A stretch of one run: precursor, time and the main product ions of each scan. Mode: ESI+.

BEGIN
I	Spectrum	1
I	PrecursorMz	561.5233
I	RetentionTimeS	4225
#	M/Z	Rel. Int.
1	121.124	10
2	135.081	14
3	149.162	18
4	163.061	11
5	165.140	9
6	205.110	10
7	219.275	15
8	289.287	54
9	295.304	13
10	307.264	100
END

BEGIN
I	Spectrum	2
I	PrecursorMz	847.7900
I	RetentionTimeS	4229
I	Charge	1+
#	M/Z	Rel. Int.
1	233.233	50
2	499.606	74
3	561.524	61
4	563.510	73
5	592.856	100
6	594.450	46
7	605.622	43
8	619.530	42
9	721.894	29
10	773.314	20
END

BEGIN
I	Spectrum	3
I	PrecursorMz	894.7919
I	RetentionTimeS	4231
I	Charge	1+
#	M/Z	Rel. Int.
1	549.553	100
2	597.603	11
3	609.644	15
4	611.552	41
5	612.578	55
6	625.699	10
7	626.634	17
8	637.561	24
9	711.801	11
10	877.836	79
END

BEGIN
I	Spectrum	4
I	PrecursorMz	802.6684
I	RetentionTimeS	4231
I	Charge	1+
#	M/Z	Rel. Int.
1	184.057	100
2	185.177	7
3	464.359	7
4	484.454	9
5	508.653	13
6	545.566	11
7	549.490	11
8	550.574	7
9	573.598	7
10	784.630	11
END

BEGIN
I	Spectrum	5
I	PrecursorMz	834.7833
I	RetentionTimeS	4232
#	M/Z	Rel. Int.
1	535.578	12
2	549.668	9
3	551.372	23
4	552.566	55
5	563.637	18
6	577.627	49
7	578.640	100
8	606.654	15
9	816.833	17
10	817.771	10
END

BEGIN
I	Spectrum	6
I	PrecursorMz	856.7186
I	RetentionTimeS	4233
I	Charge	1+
#	M/Z	Rel. Int.
1	183.995	100
2	184.978	13
3	574.556	14
4	575.628	10
5	599.642	13
6	600.576	21
7	601.546	27
END

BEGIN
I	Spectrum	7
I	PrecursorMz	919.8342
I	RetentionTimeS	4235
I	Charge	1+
#	M/Z	Rel. Int.
1	577.636	38
2	623.622	36
3	624.467	35
4	625.600	48
5	637.642	100
6	638.534	74
7	639.592	74
8	663.665	35
9	737.356	64
10	902.092	48
END

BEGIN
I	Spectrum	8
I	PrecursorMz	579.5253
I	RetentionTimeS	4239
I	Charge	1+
#	M/Z	Rel. Int.
1	239.177	8
2	240.198	6
3	241.203	2
4	247.146	3
5	248.221	3
6	265.200	11
7	266.194	14
8	267.287	6
9	322.263	4
10	579.523	100
END

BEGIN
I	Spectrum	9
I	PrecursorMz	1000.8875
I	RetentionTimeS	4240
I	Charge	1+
#	M/Z	Rel. Int.
1	384.233	54
2	389.977	13
3	588.680	35
4	680.606	15
5	730.807	29
6	807.419	47
7	939.858	45
8	964.756	100
9	982.235	44
10	984.938	43
END

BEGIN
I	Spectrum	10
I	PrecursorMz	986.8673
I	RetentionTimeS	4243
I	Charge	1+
#	M/Z	Rel. Int.
1	577.645	96
2	578.597	100
3	579.883	15
4	603.456	32
5	604.591	94
6	926.602	28
7	927.209	13
8	927.979	15
9	968.747	27
10	969.954	12
END

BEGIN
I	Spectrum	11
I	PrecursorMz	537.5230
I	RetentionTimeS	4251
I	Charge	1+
#	M/Z	Rel. Int.
1	127.095	15
2	137.147	6
3	145.088	15
4	207.157	12
5	225.163	47
6	239.286	16
7	281.347	100
END

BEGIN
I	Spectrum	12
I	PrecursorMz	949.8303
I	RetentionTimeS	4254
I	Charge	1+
#	M/Z	Rel. Int.
1	297.313	34
2	441.341	38
3	571.697	34
4	604.803	52
5	605.595	38
6	655.767	35
7	667.619	100
8	693.774	31
9	811.769	50
10	931.819	51
END

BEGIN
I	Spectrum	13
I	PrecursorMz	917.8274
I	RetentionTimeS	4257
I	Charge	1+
#	M/Z	Rel. Int.
1	311.387	22
2	589.633	12
3	604.703	24
4	618.640	22
5	634.589	8
6	649.691	17
7	725.709	8
8	899.995	9
9	901.008	7
10	917.835	100
END

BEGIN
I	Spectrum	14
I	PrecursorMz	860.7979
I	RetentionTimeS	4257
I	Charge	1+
#	M/Z	Rel. Int.
1	390.343	14
2	530.578	13
3	576.453	14
4	577.560	25
5	578.607	44
6	603.568	21
7	604.646	100
8	632.452	14
9	842.936	43
10	844.080	15
END

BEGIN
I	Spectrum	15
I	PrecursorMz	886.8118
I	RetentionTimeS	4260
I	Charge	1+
#	M/Z	Rel. Int.
1	601.524	29
2	602.501	76
3	603.588	47
4	604.640	66
5	606.766	13
6	629.809	45
7	630.598	100
8	631.619	28
9	868.850	76
10	869.917	18
END

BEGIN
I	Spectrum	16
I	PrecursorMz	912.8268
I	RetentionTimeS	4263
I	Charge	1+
#	M/Z	Rel. Int.
1	556.680	10
2	602.700	17
3	605.684	12
4	627.704	43
5	628.586	99
6	629.614	33
7	630.610	74
8	655.711	11
9	656.687	37
10	894.847	100
END

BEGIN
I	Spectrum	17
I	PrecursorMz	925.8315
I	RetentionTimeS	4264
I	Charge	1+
#	M/Z	Rel. Int.
1	464.294	41
2	520.472	46
3	603.647	45
4	627.399	44
5	641.660	52
6	643.570	46
7	879.961	48
8	898.575	62
9	908.077	100
10	908.975	73
END

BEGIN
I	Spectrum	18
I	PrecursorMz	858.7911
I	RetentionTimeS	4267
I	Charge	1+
#	M/Z	Rel. Int.
1	184.073	100
2	185.076	25
3	186.077	20
4	483.311	4
END

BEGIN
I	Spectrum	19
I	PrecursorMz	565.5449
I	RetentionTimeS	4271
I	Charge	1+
#	M/Z	Rel. Int.
1	123.123	36
2	163.086	28
3	225.241	68
4	266.246	32
5	282.317	100
6	283.296	83
7	290.330	74
8	307.315	66
9	309.360	53
10	324.390	29
END

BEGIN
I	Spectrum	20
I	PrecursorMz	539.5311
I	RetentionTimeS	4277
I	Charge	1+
#	M/Z	Rel. Int.
1	99.132	32
2	141.015	24
3	155.155	19
4	156.180	28
5	225.088	29
6	226.258	46
7	281.311	77
8	282.317	100
9	283.259	40
10	299.331	46
END

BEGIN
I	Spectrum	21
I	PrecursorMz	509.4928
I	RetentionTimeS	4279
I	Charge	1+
#	M/Z	Rel. Int.
1	113.149	17
2	141.120	35
3	155.157	23
4	169.178	27
5	183.206	18
6	211.199	18
7	225.268	31
8	263.279	41
9	269.249	40
10	281.223	100
END

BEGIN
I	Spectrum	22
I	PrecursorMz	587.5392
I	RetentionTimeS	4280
#	M/Z	Rel. Int.
1	135.086	16
2	163.190	12
3	191.232	12
4	289.251	46
5	305.267	19
6	307.319	100
7	319.356	18
8	489.543	14
9	529.527	52
10	569.622	21
END

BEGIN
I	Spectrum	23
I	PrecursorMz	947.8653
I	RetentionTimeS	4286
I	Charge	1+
#	M/Z	Rel. Int.
1	565.680	25
2	577.651	28
3	603.732	38
4	605.603	100
5	609.802	31
6	618.499	26
7	639.728	16
8	887.918	51
9	930.007	59
10	931.016	43
END

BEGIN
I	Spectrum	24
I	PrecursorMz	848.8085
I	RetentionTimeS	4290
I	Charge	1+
#	M/Z	Rel. Int.
1	536.385	45
2	549.546	65
3	575.657	100
4	577.811	48
5	591.648	39
6	610.184	14
7	700.818	31
8	709.335	25
END

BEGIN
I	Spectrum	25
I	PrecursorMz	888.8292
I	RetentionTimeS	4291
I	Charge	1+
#	M/Z	Rel. Int.
1	557.628	17
2	558.567	18
3	576.592	12
4	603.615	26
5	604.646	90
6	605.747	46
7	606.611	26
8	631.697	34
9	632.645	100
10	870.852	52
END

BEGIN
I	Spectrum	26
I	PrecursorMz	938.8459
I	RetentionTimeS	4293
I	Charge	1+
#	M/Z	Rel. Int.
1	589.594	16
2	591.656	15
3	592.645	29
4	593.664	30
5	639.594	11
6	652.633	10
7	653.611	15
8	654.632	12
9	655.590	20
10	921.874	100
END

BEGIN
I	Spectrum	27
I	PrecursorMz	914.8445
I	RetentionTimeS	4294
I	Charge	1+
#	M/Z	Rel. Int.
1	557.636	16
2	602.717	12
3	604.658	43
4	629.586	17
5	630.752	38
6	631.674	54
7	632.690	100
8	657.665	23
9	658.736	48
10	896.944	47
END

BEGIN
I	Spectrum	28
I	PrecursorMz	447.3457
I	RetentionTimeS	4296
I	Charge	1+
#	M/Z	Rel. Int.
1	135.045	11
2	140.925	5
3	289.167	7
4	336.165	5
5	388.270	6
6	403.105	7
7	429.249	100
8	431.165	17
END

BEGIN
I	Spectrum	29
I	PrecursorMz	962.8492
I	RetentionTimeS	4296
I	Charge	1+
#	M/Z	Rel. Int.
1	617.717	90
2	625.588	10
3	651.686	50
4	652.506	10
5	677.654	17
6	679.633	68
7	680.708	24
8	681.769	22
9	682.734	17
10	945.868	100
END

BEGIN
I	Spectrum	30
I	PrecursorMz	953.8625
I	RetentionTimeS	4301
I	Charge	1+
#	M/Z	Rel. Int.
1	574.598	58
2	600.418	55
3	607.683	100
4	672.955	57
5	742.101	56
6	806.971	59
7	899.523	50
8	936.478	71
9	937.176	96
10	937.995	93
END

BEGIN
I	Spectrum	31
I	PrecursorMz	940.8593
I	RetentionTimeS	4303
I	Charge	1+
#	M/Z	Rel. Int.
1	602.270	21
2	613.656	22
3	655.628	24
4	656.611	46
5	657.727	27
6	658.721	26
7	659.569	21
8	685.746	12
9	922.949	50
10	923.979	100
END

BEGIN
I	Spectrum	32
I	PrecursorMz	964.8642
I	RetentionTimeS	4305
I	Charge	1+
#	M/Z	Rel. Int.
1	311.267	51
2	654.512	68
3	655.497	100
4	678.643	60
5	708.701	59
6	709.628	49
7	905.222	46
8	945.230	80
9	947.170	53
10	947.924	67
END

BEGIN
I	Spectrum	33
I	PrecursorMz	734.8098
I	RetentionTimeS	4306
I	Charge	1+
#	M/Z	Rel. Int.
1	184.048	27
2	197.156	5
3	716.611	16
4	717.756	100
END

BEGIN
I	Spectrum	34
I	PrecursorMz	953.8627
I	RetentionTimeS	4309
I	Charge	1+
#	M/Z	Rel. Int.
1	574.526	16
2	603.688	10
3	615.795	11
4	670.441	12
5	671.528	100
6	685.663	11
7	697.578	15
8	893.381	14
9	936.066	15
10	937.025	16
END

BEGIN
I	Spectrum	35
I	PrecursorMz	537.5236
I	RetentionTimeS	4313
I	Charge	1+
#	M/Z	Rel. Int.
1	155.130	19
2	169.185	33
3	179.226	11
4	225.160	64
5	239.211	31
6	263.255	49
7	281.301	100
8	297.323	36
9	504.268	9
10	521.158	9
END

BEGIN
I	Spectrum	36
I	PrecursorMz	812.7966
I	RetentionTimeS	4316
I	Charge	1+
#	M/Z	Rel. Int.
1	263.155	43
2	474.679	100
3	488.179	69
4	496.659	57
5	548.251	50
6	698.641	79
7	700.652	60
8	753.726	44
9	782.205	45
10	794.697	47
END

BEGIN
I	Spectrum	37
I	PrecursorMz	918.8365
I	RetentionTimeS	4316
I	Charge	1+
#	M/Z	Rel. Int.
1	537.655	57
2	577.718	51
3	591.651	50
4	605.750	100
5	611.685	56
6	617.747	57
7	619.612	52
8	637.765	59
9	647.697	91
10	659.776	52
END

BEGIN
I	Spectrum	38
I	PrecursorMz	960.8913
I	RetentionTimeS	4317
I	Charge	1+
#	M/Z	Rel. Int.
1	537.699	80
2	538.642	87
3	629.796	55
4	632.630	76
5	633.717	66
6	648.737	63
7	660.670	100
8	661.657	87
9	943.265	59
10	944.080	70
END

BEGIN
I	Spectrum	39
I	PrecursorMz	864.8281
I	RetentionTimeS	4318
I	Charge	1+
#	M/Z	Rel. Int.
1	563.657	25
2	564.601	47
3	565.621	56
4	577.627	11
5	578.828	7
6	589.713	11
7	590.576	27
8	591.625	47
9	847.198	6
10	847.871	100
END

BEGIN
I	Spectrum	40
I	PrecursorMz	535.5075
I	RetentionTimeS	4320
#	M/Z	Rel. Int.
1	123.099	14
2	141.149	31
3	183.188	17
4	225.220	67
5	237.297	13
6	263.212	26
7	281.327	100
8	289.205	16
9	295.292	20
10	307.269	39
END

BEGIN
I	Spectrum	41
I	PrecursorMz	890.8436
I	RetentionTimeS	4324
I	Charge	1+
#	M/Z	Rel. Int.
1	563.634	10
2	565.555	6
3	577.645	10
4	590.612	15
5	591.646	41
6	592.716	6
7	593.722	8
8	616.769	9
9	617.684	13
10	873.894	100
END

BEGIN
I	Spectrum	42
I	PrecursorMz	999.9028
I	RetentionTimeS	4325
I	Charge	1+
#	M/Z	Rel. Int.
1	658.867	21
2	661.135	45
3	715.731	28
4	717.658	27
5	952.999	24
6	959.144	29
7	964.151	31
8	980.988	98
9	982.025	100
10	982.786	29
END

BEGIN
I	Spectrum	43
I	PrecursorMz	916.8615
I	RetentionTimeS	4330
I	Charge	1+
#	M/Z	Rel. Int.
1	578.610	16
2	604.560	27
3	631.584	14
4	632.601	33
5	633.665	19
6	634.643	49
7	659.608	35
8	660.677	100
9	688.768	19
10	898.854	24
END

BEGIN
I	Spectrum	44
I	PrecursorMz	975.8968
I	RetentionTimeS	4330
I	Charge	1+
#	M/Z	Rel. Int.
1	430.255	57
2	633.724	38
3	638.386	49
4	644.461	60
5	647.633	100
6	651.211	54
7	676.601	58
8	677.726	67
9	691.764	39
10	715.765	39
END

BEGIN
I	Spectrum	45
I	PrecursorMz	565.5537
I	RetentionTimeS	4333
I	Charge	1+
#	M/Z	Rel. Int.
1	141.139	26
2	155.039	47
3	169.185	46
4	197.128	38
5	239.271	37
6	253.176	73
7	281.216	29
8	291.324	39
9	297.227	74
10	309.284	100
END

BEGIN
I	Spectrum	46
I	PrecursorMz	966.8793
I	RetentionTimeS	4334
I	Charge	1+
#	M/Z	Rel. Int.
1	617.635	13
2	620.687	20
3	621.770	20
4	680.786	14
5	681.693	18
6	682.722	21
7	683.667	22
8	684.683	12
9	709.840	14
10	949.914	100
END

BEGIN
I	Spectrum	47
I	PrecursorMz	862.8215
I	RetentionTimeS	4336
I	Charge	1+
#	M/Z	Rel. Int.
1	346.289	19
2	563.677	100
3	577.637	23
4	578.784	21
5	579.641	53
6	589.704	30
7	593.702	18
8	760.519	30
9	827.939	26
10	845.983	34
END

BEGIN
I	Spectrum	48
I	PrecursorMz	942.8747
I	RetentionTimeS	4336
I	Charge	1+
#	M/Z	Rel. Int.
1	592.788	9
2	593.790	11
3	643.607	7
4	659.691	10
5	660.693	7
6	685.713	7
7	686.728	12
8	925.077	19
9	925.866	100
10	926.512	5
END

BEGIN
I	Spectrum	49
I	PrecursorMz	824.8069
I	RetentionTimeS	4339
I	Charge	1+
#	M/Z	Rel. Int.
1	104.997	4
2	184.073	100
3	221.938	4
4	389.840	4
5	402.971	5
6	418.985	4
7	525.987	4
8	537.482	4
9	551.500	12
10	636.356	5
END

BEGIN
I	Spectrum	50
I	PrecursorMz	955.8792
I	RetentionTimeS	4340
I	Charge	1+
#	M/Z	Rel. Int.
1	583.422	49
2	587.552	34
3	673.761	37
4	674.591	35
5	687.781	34
6	700.653	48
7	833.511	82
8	921.019	38
9	939.051	100
10	940.320	48
END

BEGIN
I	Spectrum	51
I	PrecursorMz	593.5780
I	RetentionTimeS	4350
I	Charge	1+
#	M/Z	Rel. Int.
1	127.082	37
2	169.160	50
3	183.230	31
4	290.304	35
5	291.354	30
6	310.306	100
7	319.378	43
8	325.316	37
9	336.291	52
10	337.356	54
END

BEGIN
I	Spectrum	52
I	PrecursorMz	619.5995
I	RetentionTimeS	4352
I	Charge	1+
#	M/Z	Rel. Int.
1	153.163	17
2	233.269	46
3	293.274	27
4	309.349	21
5	345.323	41
6	363.425	100
7	373.346	20
8	391.455	92
9	561.508	15
10	583.598	18
END

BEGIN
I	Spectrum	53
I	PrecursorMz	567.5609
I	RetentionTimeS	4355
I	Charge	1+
#	M/Z	Rel. Int.
1	169.206	55
2	170.197	55
3	198.194	51
4	253.198	41
5	254.295	78
6	282.217	49
7	292.315	71
8	297.306	47
9	309.371	80
10	310.293	100
END

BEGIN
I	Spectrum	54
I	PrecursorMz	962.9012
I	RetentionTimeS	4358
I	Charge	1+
#	M/Z	Rel. Int.
1	577.572	32
2	578.571	89
3	579.567	76
4	606.624	13
5	661.679	32
6	662.643	87
7	663.665	100
8	688.670	56
9	689.671	78
10	945.881	63
END

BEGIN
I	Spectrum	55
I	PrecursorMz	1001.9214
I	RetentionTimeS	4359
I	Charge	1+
#	M/Z	Rel. Int.
1	289.281	27
2	504.671	34
3	538.374	31
4	549.579	37
5	592.652	52
6	637.387	26
7	699.902	40
8	961.021	28
9	984.041	100
10	985.299	49
END

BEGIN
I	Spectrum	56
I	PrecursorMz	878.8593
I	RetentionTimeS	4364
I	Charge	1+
#	M/Z	Rel. Int.
1	539.495	35
2	551.632	21
3	577.700	72
4	579.524	92
5	605.833	74
6	762.302	19
7	819.894	18
8	820.862	39
9	837.231	19
10	861.304	100
END

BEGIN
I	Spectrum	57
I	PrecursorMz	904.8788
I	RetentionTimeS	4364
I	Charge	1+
#	M/Z	Rel. Int.
1	577.531	40
2	603.571	28
3	604.603	10
4	605.582	100
5	631.616	35
6	887.901	30
END

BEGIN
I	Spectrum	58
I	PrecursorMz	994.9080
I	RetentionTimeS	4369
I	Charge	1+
#	M/Z	Rel. Int.
1	625.514	7
2	639.736	6
3	645.786	12
4	647.752	11
5	648.673	24
6	649.697	25
7	695.790	7
8	711.758	15
9	737.693	8
10	977.906	100
END

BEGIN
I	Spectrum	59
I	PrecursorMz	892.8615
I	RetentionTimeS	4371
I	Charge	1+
#	M/Z	Rel. Int.
1	465.743	18
2	563.540	28
3	565.802	100
4	568.778	61
5	595.342	20
6	596.088	31
7	611.649	75
8	710.555	54
9	850.463	90
END

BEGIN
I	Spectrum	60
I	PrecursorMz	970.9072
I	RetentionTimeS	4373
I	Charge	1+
#	M/Z	Rel. Int.
1	601.556	38
2	602.665	16
3	686.830	16
4	687.697	16
5	688.768	28
6	713.665	34
7	714.721	19
8	951.968	23
9	952.846	24
10	953.952	100
END

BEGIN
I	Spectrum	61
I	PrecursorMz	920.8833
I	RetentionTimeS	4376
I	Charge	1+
#	M/Z	Rel. Int.
1	619.784	9
2	620.644	12
3	621.712	20
4	633.666	10
5	639.646	27
6	647.692	21
7	649.709	23
8	861.762	19
9	902.734	14
10	903.843	100
END

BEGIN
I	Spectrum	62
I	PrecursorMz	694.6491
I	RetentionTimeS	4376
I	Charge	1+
#	M/Z	Rel. Int.
1	113.075	45
2	174.197	44
3	184.074	100
4	213.947	36
5	231.275	42
6	249.093	44
7	350.810	43
8	414.705	60
9	421.763	45
10	517.055	46
END

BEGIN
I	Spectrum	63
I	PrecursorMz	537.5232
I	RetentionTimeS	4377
#	M/Z	Rel. Int.
1	299.306	7
2	304.904	14
3	322.914	22
4	360.839	9
5	419.852	49
6	435.846	9
7	436.855	7
8	453.858	11
9	478.865	100
10	537.529	26
END

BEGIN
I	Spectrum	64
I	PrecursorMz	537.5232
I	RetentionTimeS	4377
#	M/Z	Rel. Int.
1	169.204	22
2	239.290	31
3	253.309	22
4	263.242	31
5	281.333	85
6	365.272	29
7	477.998	100
8	478.771	65
9	505.207	25
10	519.833	53
END

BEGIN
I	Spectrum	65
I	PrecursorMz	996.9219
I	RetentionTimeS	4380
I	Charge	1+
#	M/Z	Rel. Int.
1	628.478	5
2	648.794	19
3	649.771	14
4	674.776	7
5	713.759	6
6	714.789	5
7	936.955	10
8	977.967	14
9	979.105	16
10	979.985	100
END

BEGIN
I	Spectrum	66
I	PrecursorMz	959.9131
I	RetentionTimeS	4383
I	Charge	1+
#	M/Z	Rel. Int.
1	576.499	24
2	578.365	26
3	603.637	19
4	604.662	57
5	632.572	47
6	659.551	54
7	660.594	100
8	688.860	36
9	941.158	27
10	943.029	80
END

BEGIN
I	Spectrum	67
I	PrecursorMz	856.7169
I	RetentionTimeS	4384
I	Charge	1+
#	M/Z	Rel. Int.
1	184.018	100
2	185.087	15
3	583.239	5
4	688.513	12
5	796.892	12
6	815.504	37
7	820.331	21
8	829.771	33
9	839.092	44
10	846.553	23
END

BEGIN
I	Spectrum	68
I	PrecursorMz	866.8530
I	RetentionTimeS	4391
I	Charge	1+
#	M/Z	Rel. Int.
1	535.510	37
2	591.850	100
3	612.958	28
4	698.207	29
5	754.924	29
6	811.124	51
7	822.890	52
8	834.948	43
9	839.781	66
10	849.571	93
END

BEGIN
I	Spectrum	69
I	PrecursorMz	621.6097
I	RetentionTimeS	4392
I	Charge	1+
#	M/Z	Rel. Int.
1	169.054	86
2	183.136	61
3	253.300	45
4	282.309	42
5	290.261	46
6	308.177	39
7	347.402	48
8	364.432	76
9	365.356	100
10	393.405	71
END

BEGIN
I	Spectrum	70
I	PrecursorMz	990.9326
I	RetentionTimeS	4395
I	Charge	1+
#	M/Z	Rel. Int.
1	578.573	53
2	579.547	38
3	604.598	26
4	605.592	27
5	689.698	37
6	690.690	84
7	691.685	100
8	716.733	33
9	717.706	40
10	973.956	47
END

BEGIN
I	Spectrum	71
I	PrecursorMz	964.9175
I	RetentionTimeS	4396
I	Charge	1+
#	M/Z	Rel. Int.
1	577.577	19
2	578.586	98
3	579.546	70
4	663.777	28
5	664.688	64
6	665.696	100
7	689.596	20
8	690.705	57
9	691.643	62
10	947.958	21
END

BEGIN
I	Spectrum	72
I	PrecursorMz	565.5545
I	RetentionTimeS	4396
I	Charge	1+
#	M/Z	Rel. Int.
1	141.121	34
2	155.100	19
3	169.203	13
4	239.231	41
5	253.301	61
6	291.348	21
7	308.361	19
8	309.361	100
9	521.049	19
10	547.317	34
END

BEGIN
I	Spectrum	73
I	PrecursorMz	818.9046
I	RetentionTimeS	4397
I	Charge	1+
#	M/Z	Rel. Int.
1	266.041	75
2	562.507	91
3	563.623	69
4	564.982	52
5	576.625	68
6	589.647	100
7	783.900	61
8	786.261	55
9	791.980	66
10	810.438	87
END

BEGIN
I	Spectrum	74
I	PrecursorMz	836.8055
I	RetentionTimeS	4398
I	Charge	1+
#	M/Z	Rel. Int.
1	552.002	100
2	608.276	51
3	654.203	29
4	657.485	26
5	738.760	25
6	757.294	47
7	802.464	25
8	803.144	38
9	821.131	25
10	821.986	47
END

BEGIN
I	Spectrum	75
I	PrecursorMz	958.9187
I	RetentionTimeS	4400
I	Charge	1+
#	M/Z	Rel. Int.
1	574.354	12
2	603.552	27
3	631.764	27
4	659.712	100
5	661.562	11
6	685.927	11
7	687.775	19
8	873.860	9
9	941.075	14
10	941.965	42
END

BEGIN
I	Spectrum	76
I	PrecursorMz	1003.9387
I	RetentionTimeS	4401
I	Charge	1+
#	M/Z	Rel. Int.
1	636.620	31
2	637.868	26
3	665.635	25
4	675.857	100
5	695.090	29
6	704.772	33
7	719.639	27
8	908.613	40
9	958.606	32
10	986.139	60
END

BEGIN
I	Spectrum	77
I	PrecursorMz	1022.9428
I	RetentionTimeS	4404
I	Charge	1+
#	M/Z	Rel. Int.
1	626.738	10
2	673.755	30
3	676.633	17
4	677.687	22
5	723.873	12
6	737.907	22
7	765.061	11
8	1004.261	18
9	1005.906	100
10	1006.580	13
END

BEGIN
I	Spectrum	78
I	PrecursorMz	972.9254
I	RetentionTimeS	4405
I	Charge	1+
#	M/Z	Rel. Int.
1	577.683	26
2	603.538	33
3	604.699	100
4	688.781	37
5	690.745	74
6	715.691	97
7	716.826	64
8	954.096	32
9	954.996	54
10	956.139	39
END

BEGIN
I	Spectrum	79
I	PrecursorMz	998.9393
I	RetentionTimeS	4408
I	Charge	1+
#	M/Z	Rel. Int.
1	95.085	91
2	124.000	76
3	159.153	70
4	184.074	100
5	395.959	79
6	637.609	69
7	713.586	86
END

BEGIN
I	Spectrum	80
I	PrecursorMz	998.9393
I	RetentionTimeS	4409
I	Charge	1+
#	M/Z	Rel. Int.
1	631.735	22
2	649.690	22
3	671.760	17
4	699.803	18
5	713.845	16
6	716.119	23
7	716.799	20
8	970.125	31
9	980.927	60
10	982.043	100
END

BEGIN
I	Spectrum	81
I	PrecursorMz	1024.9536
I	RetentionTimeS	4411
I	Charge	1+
#	M/Z	Rel. Int.
1	109.101	32
2	164.872	22
3	182.848	22
4	184.072	100
5	209.878	22
6	315.258	23
7	388.028	38
8	526.749	27
9	832.924	23
10	992.753	22
END

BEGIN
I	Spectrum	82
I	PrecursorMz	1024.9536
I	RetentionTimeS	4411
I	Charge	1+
#	M/Z	Rel. Int.
1	675.741	6
2	676.713	8
3	677.877	19
4	964.337	4
5	965.186	7
6	966.087	4
7	967.989	4
8	1006.113	14
9	1007.849	100
10	1008.641	4
END

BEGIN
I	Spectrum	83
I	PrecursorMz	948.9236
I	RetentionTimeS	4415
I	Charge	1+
#	M/Z	Rel. Int.
1	564.728	7
2	565.706	9
3	593.740	6
4	647.718	6
5	648.751	27
6	649.775	23
7	673.734	8
8	674.798	33
9	675.824	44
10	931.949	100
END

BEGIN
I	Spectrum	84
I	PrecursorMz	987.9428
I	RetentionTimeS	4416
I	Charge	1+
#	M/Z	Rel. Int.
1	573.464	19
2	578.443	19
3	619.640	28
4	632.659	23
5	637.842	28
6	688.717	100
7	906.522	28
8	932.193	23
9	969.445	57
10	971.085	49
END

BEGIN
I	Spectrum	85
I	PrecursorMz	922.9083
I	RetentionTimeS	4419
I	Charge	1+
#	M/Z	Rel. Int.
1	564.766	39
2	567.350	35
3	622.769	22
4	635.685	19
5	648.973	17
6	649.768	100
7	663.684	39
8	904.160	17
9	905.148	23
10	906.039	67
END

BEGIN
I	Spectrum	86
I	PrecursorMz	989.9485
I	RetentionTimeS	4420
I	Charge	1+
#	M/Z	Rel. Int.
1	578.437	35
2	604.738	14
3	690.725	64
4	707.766	7
5	716.614	19
6	718.720	9
7	879.040	8
8	910.900	7
9	971.864	31
10	989.951	100
END

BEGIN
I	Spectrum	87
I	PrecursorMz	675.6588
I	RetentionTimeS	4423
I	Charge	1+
#	M/Z	Rel. Int.
1	149.048	11
2	169.120	15
3	181.109	10
4	211.238	13
5	219.191	10
6	275.254	12
7	391.484	100
8	393.448	96
9	524.455	9
10	657.600	20
END

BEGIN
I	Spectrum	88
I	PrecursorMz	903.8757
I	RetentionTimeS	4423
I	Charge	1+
#	M/Z	Rel. Int.
1	511.528	7
2	537.646	7
3	563.706	7
4	591.844	7
5	603.764	14
6	604.600	52
7	621.787	10
8	647.675	100
9	675.855	11
10	867.945	6
END

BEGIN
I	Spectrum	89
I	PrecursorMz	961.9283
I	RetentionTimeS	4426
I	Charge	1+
#	M/Z	Rel. Int.
1	265.192	63
2	541.760	59
3	604.534	100
4	660.693	82
5	717.758	84
6	877.996	83
7	908.105	95
8	925.400	73
9	944.960	98
10	945.618	70
END

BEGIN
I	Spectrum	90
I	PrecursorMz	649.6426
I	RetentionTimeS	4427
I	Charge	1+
#	M/Z	Rel. Int.
1	183.226	11
2	225.229	18
3	239.192	17
4	297.331	17
5	310.353	15
6	337.337	12
7	375.406	35
8	392.473	14
9	409.487	15
10	649.640	100
END

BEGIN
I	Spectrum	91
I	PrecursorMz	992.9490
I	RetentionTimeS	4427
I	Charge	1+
#	M/Z	Rel. Int.
1	577.620	37
2	578.574	90
3	579.609	67
4	606.604	48
5	607.668	35
6	691.757	58
7	692.728	82
8	693.721	100
9	718.724	68
10	719.723	69
END

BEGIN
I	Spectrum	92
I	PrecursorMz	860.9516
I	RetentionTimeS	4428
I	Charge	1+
#	M/Z	Rel. Int.
1	479.481	25
2	549.751	37
3	609.333	48
4	620.103	38
5	704.656	32
6	823.365	33
7	826.420	27
8	832.858	100
9	835.130	35
10	843.841	81
END

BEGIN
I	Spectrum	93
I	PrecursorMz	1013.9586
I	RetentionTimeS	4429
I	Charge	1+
#	M/Z	Rel. Int.
1	603.613	29
2	713.561	31
3	714.729	33
4	716.934	23
5	954.065	31
6	955.031	25
7	994.226	24
8	995.431	97
9	996.174	100
10	997.052	81
END

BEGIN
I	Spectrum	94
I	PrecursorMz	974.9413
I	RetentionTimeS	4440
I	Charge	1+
#	M/Z	Rel. Int.
1	585.520	26
2	605.613	30
3	661.662	42
4	689.256	36
5	701.779	28
6	758.439	29
7	914.749	32
8	937.375	32
9	956.253	32
10	957.502	100
END

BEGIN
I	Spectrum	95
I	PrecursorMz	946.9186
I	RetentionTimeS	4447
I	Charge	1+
#	M/Z	Rel. Int.
1	444.356	54
2	671.373	44
3	832.865	48
4	856.611	66
5	910.130	100
6	917.206	68
7	920.330	48
8	929.063	64
9	941.338	58
10	943.187	52
END

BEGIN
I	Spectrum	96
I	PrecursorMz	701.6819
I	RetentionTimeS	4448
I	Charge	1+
#	M/Z	Rel. Int.
1	179.127	14
2	233.255	13
3	247.170	14
4	289.270	37
5	307.305	48
6	335.326	14
7	373.389	45
8	391.396	100
9	419.406	93
10	431.379	13
END

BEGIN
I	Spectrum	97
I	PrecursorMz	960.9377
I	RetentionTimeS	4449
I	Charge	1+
#	M/Z	Rel. Int.
1	565.584	45
2	593.611	20
3	650.673	40
4	676.668	47
5	677.805	70
6	678.830	38
7	702.638	29
8	703.802	49
9	704.682	100
10	942.487	38
END

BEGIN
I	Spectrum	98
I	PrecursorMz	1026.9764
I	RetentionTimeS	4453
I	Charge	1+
#	M/Z	Rel. Int.
1	645.713	6
2	657.684	7
3	671.761	8
4	673.845	11
5	727.791	13
6	753.919	8
7	991.630	7
8	1007.985	12
9	1009.281	20
10	1010.053	100
END

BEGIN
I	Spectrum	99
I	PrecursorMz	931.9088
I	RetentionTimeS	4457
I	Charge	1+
#	M/Z	Rel. Int.
1	369.407	7
2	563.701	46
3	577.667	6
4	579.685	5
5	593.693	4
6	647.778	15
7	649.791	25
8	663.821	7
9	675.816	100
END

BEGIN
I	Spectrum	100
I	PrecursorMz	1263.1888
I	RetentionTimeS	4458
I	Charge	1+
#	M/Z	Rel. Int.
1	1111.073	28
2	1122.376	35
3	1136.560	27
4	1203.321	48
5	1217.450	29
6	1221.214	29
7	1232.834	28
8	1244.427	39
9	1245.374	100
10	1246.173	71
END

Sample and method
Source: Homo sapiens
Acquired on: LTQ Orbitrap Velos
Study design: Human Calu-3 lung cells were infected with pandemic H1N1 influenza virus (Cal04) or mock-infected, and lipids were profiled over a time course. Five biological replicates per condition and time point were collected.
This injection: method: lipidomics LC-MS/MS, positive mode, C18 column, LTQ Orbitrap Velos; strain: Calu-3; treatment: mock infection; material: cultured lung cells, lipid extract; time: 48 h; extract: MPLEx chloroform/methanol, organic phase (lipids)
Dataset: Human Calu-3 cell lipidome response to H1N1
MassIVE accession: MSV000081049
